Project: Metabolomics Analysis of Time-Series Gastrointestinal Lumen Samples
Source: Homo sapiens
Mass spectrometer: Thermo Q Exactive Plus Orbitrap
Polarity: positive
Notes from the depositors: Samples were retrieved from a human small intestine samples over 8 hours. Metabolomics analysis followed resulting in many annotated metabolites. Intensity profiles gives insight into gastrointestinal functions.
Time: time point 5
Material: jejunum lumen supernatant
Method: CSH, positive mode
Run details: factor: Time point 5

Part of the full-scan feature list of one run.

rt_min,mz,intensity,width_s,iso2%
1.96,356.9106,2.1e5,22,-
1.96,164.9307,1.1e5,21,-
1.97,278.8942,1.9e5,22,-
1.97,666.4365,1.4e5,4,-
1.97,309.2439,1.3e5,2,-
1.98,252.0467,1.1e5,13,-
1.98,439.3045,9.8e4,2,-
2.00,220.9352,3.2e5,32,-
2.00,196.1800,1.6e5,76,-
2.01,135.1020,5.7e5,5,-
2.01,420.3124,1.9e5,3,-
2.02,425.2678,5.3e5,3,-
2.02,152.9477,1.0e5,13,-
2.03,525.3766,1.9e5,4,-
2.03,536.3814,1.7e5,3,-
2.04,541.3368,1.4e5,3,-
2.05,214.0679,1.3e5,9,-
2.05,214.1163,1.4e5,4,-
2.08,362.9275,9.8e4,8,-
2.09,135.1020,6.4e5,17,-
2.09,214.1503,4.1e5,2,-
2.09,198.1964,1.3e5,12,-
2.10,138.0919,1.3e5,6,-
2.11,198.1774,2.5e5,33,-
2.11,575.2138,1.7e5,3,-
2.11,761.6116,1.2e5,2,-
2.11,762.6091,6.0e5,2,-
2.11,372.3120,5.0e5,3,-
2.11,214.1475,4.9e5,22,-
2.11,393.2417,4.7e5,4,-
2.11,263.2380,3.7e5,3,-
2.11,507.2259,3.2e5,3,-
2.11,337.2748,2.8e5,3,-
2.11,439.2381,2.8e5,3,-
2.11,738.5351,1.6e5,2,-
2.11,400.3436,1.3e5,2,-
2.11,214.9574,1.3e5,16,-
2.11,445.2554,1.1e5,3,-
2.11,734.5771,1.0e5,2,-
2.12,213.2285,1.2e5,6,-
2.13,196.1619,1.3e5,22,-
2.14,226.9521,3.7e5,24,-
2.14,214.0346,5.3e5,8,-
2.14,216.9236,1.6e5,21,-
2.14,413.2677,1.1e5,11,-
2.15,214.0645,1.0e5,4,-
2.16,214.1127,1.2e5,5,-
2.17,159.0270,1.0e5,4,-
2.18,311.2590,2.9e5,3,-
2.18,196.1788,1.4e5,32,-
2.18,300.2909,1.2e5,3,-
2.18,700.4503,1.1e5,2,-
2.18,409.1678,1.1e5,2,-
2.18,305.2485,9.9e4,2,-
2.19,356.3171,2.6e5,3,-
2.19,328.2858,2.4e5,3,-
2.19,198.1967,1.2e5,2,-
2.20,464.3238,2.4e5,3,-
2.20,492.3542,2.0e5,4,-
2.20,469.2787,2.0e5,3,-
2.20,275.2785,9.9e4,6,-
2.21,546.8566,2.2e5,3,-
2.21,744.3001,1.4e5,3,-
2.21,605.3177,1.4e5,4,-
2.21,486.3803,1.2e5,5,-
2.21,572.3269,1.2e5,3,-
2.22,1047.7397,5.8e5,2,-
2.22,524.5996,4.1e5,3,-
2.22,131.3446,3.2e5,4,-
2.22,543.3470,3.0e5,2,-
2.22,682.3311,2.4e5,5,-
2.22,608.3248,2.4e5,4,-
2.22,214.0668,1.6e5,6,-
2.22,554.3380,1.5e5,2,-
2.22,184.0742,1.5e5,3,-
2.22,750.3190,1.0e5,5,-
2.23,372.3122,6.2e5,3,-
2.23,131.3414,4.7e5,4,-
2.23,524.1592,4.2e5,3,-
2.23,808.0378,4.1e5,2,-
2.23,355.2854,3.0e5,3,-
2.23,568.4103,2.7e5,3,-
2.23,525.3399,2.4e5,2,-
2.23,582.4274,2.2e5,3,-
2.23,506.3636,2.1e5,3,-
2.23,606.3128,2.0e5,2,-
2.23,263.2379,1.6e5,2,-
2.23,1070.2245,1.3e5,2,-
2.23,676.3120,1.2e5,5,-
2.24,604.3134,2.9e5,5,-
2.24,398.3277,2.6e5,6,-
2.24,442.3543,2.1e5,7,-
2.24,672.3020,1.1e5,4,-
2.25,151.0971,1.9e5,97,-
2.27,214.0314,5.0e5,6,-
2.27,143.1547,1.0e5,5,-
2.27,297.2631,9.9e4,5,-
2.27,385.1674,5.3e5,4,-
2.27,136.5861,2.5e5,5,-
2.27,391.1846,1.8e5,2,-
2.27,136.5894,1.7e5,5,-
2.27,846.5627,1.7e5,2,-
2.27,333.1524,1.4e5,2,-
2.27,335.1529,1.0e5,2,-
2.27,246.2437,9.7e4,4,-
2.28,236.1685,6.0e5,5,-
2.28,323.1968,5.5e5,2,-
2.28,194.1183,4.2e5,105,-
2.28,317.1799,4.0e5,4,-
2.28,526.2897,3.8e5,3,-
2.28,518.3240,3.6e5,2,-
2.28,140.0687,2.6e5,3,-
2.28,685.3746,1.6e5,3,-
2.28,401.1403,9.7e4,2,-
2.29,214.1453,4.8e5,6,-
2.29,453.1551,2.1e5,5,-
2.29,196.1598,1.4e5,17,-
2.29,146.9809,1.2e5,20,-
2.29,241.1743,1.1e5,4,-
2.29,617.3880,1.1e5,2,-
2.30,672.4238,1.4e5,3,-
2.30,614.4863,1.6e5,2,-
2.30,511.1143,1.1e5,2,-
2.31,521.1431,1.7e5,4,-
2.31,437.3471,1.1e5,2,-
2.31,302.3067,9.7e4,4,-
2.32,360.3636,3.0e5,3,-
2.32,432.3700,2.6e5,3,-
2.32,570.4595,1.7e5,3,-
2.32,198.1787,1.6e5,2,-
2.32,460.2711,1.5e5,34,-
2.33,526.4333,2.2e5,3,-
2.35,650.4420,5.4e5,8,-
2.35,482.4069,1.9e5,3,-
2.35,469.2793,1.3e5,4,-
2.36,135.1020,5.9e5,4,-
2.36,464.3235,2.2e5,3,-
2.36,492.3548,2.1e5,4,-
2.37,438.3806,2.0e5,3,-
2.37,214.0335,5.4e5,10,-
2.37,394.3540,1.3e5,3,-
2.37,198.1966,1.3e5,27,-
2.37,358.3692,1.2e5,4,-
2.38,214.0747,3.4e5,12,-
2.39,214.1501,5.0e5,5,-
2.39,220.0517,1.2e5,30,-
2.39,326.3067,1.2e5,3,-
2.40,135.1020,6.4e5,5,-
2.40,256.2644,9.9e4,4,-
2.42,131.1629,2.6e5,54,-
2.42,428.3751,2.1e5,4,-
2.44,626.4288,3.1e5,3,-
2.44,196.1619,1.4e5,14,-
2.45,288.9231,5.4e5,25,-
2.46,398.8990,1.0e5,10,-
2.46,135.1020,5.6e5,3,-
2.46,356.9107,2.3e5,15,-
2.47,346.8821,1.4e5,15,-
2.48,270.2803,1.7e5,3,-
2.48,504.3911,1.1e5,2,-
2.49,385.3802,4.2e5,4,-
2.49,214.1164,1.2e5,3,-
2.49,214.0679,1.2e5,12,-
2.49,278.8943,2.3e5,15,-
2.52,213.2284,1.0e5,6,-
2.52,414.8698,1.0e5,8,-
2.53,252.0467,1.2e5,15,-
2.55,135.1021,5.9e5,6,-
2.55,353.2675,1.7e5,3,-
2.55,214.1129,1.3e5,15,-
2.56,312.3636,4.0e5,3,-
2.56,337.3090,1.5e5,3,-
2.58,441.2003,2.1e5,3,-
2.58,214.1095,2.0e5,10,-
2.58,346.2753,1.7e5,3,-
2.58,435.1834,1.4e5,2,-
2.58,135.1020,6.0e5,6,-
2.58,373.2128,2.7e5,3,-
2.58,503.1714,1.7e5,3,-
2.58,509.1881,1.0e5,3,-
2.58,367.1958,1.0e5,3,-
2.59,571.1593,1.1e5,3,-
2.59,196.1191,1.0e5,30,-
2.60,404.2964,1.9e5,3,-
2.61,214.0353,4.0e5,4,-
2.62,220.9352,3.0e5,25,-
2.62,455.3468,1.1e5,3,-
2.63,214.0642,1.1e5,3,-
2.64,252.0468,1.4e5,4,-
2.64,424.8983,1.2e5,7,-
2.64,439.3158,2.1e5,3,-
2.64,412.3436,1.4e5,10,-
2.65,198.1774,2.5e5,18,-
2.65,196.1620,1.5e5,28,-
2.65,214.9577,1.3e5,6,-
2.65,456.3700,1.1e5,9,-
2.66,214.1165,1.0e5,2,-
2.67,430.3906,2.7e5,4,-
2.67,804.6071,1.1e5,3,-
2.67,214.1498,4.9e5,3,-
